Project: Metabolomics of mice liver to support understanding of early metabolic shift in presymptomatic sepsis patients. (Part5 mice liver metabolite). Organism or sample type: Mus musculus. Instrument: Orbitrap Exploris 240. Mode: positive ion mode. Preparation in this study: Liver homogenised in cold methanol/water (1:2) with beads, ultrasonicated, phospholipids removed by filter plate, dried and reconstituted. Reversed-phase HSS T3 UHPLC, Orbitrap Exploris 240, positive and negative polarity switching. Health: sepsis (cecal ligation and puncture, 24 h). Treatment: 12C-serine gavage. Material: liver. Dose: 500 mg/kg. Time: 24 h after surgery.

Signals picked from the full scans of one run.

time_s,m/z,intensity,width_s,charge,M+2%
375,821.967,3.8e5,3,1,-
375,658.577,3.6e5,3,-,-
375,529.651,2.9e5,3,3,-
375,442.791,1.9e5,3,-,-
375,662.372,1.9e5,3,-,-
375,668.759,1.4e5,3,-,-
375,668.559,1.2e5,3,-,-
375,668.959,1.0e5,3,-,-
375,669.160,9.9e4,3,-,-
375,662.774,9.5e4,3,-,-
375,264.145,7.4e4,3,-,-
376,516.726,3.9e5,3,2,-
376,508.272,3.5e5,3,-,-
376,372.186,3.0e5,3,-,-
376,354.706,1.9e5,2,-,-
376,187.144,1.7e5,5,-,-
376,170.118,1.3e5,4,-,-
376,607.273,9.8e4,3,-,-
376,332.218,7.6e4,3,-,-
376,209.138,3.7e5,3,-,-
376,147.076,1.7e5,4,-,-
376,508.940,1.4e5,3,-,-
376,485.640,9.0e4,3,-,-
377,263.139,3.6e5,3,-,-
377,281.113,3.2e5,3,-,-
377,329.218,2.5e5,3,-,-
377,689.024,1.3e5,3,3,-
378,575.491,9.3e5,3,3,-
378,701.372,7.2e5,3,-,-
378,69.045,6.3e5,79,-,-
378,701.573,5.7e5,3,-,-
378,695.185,5.4e5,3,-,-
378,701.171,4.6e5,3,-,-
378,584.644,4.0e5,3,3,-
378,701.773,3.7e5,3,-,-
378,348.138,3.6e5,3,-,-
378,695.385,3.4e5,3,-,-
378,304.187,3.4e5,3,-,-
378,606.323,3.1e5,3,-,-
378,694.784,2.8e5,3,-,-
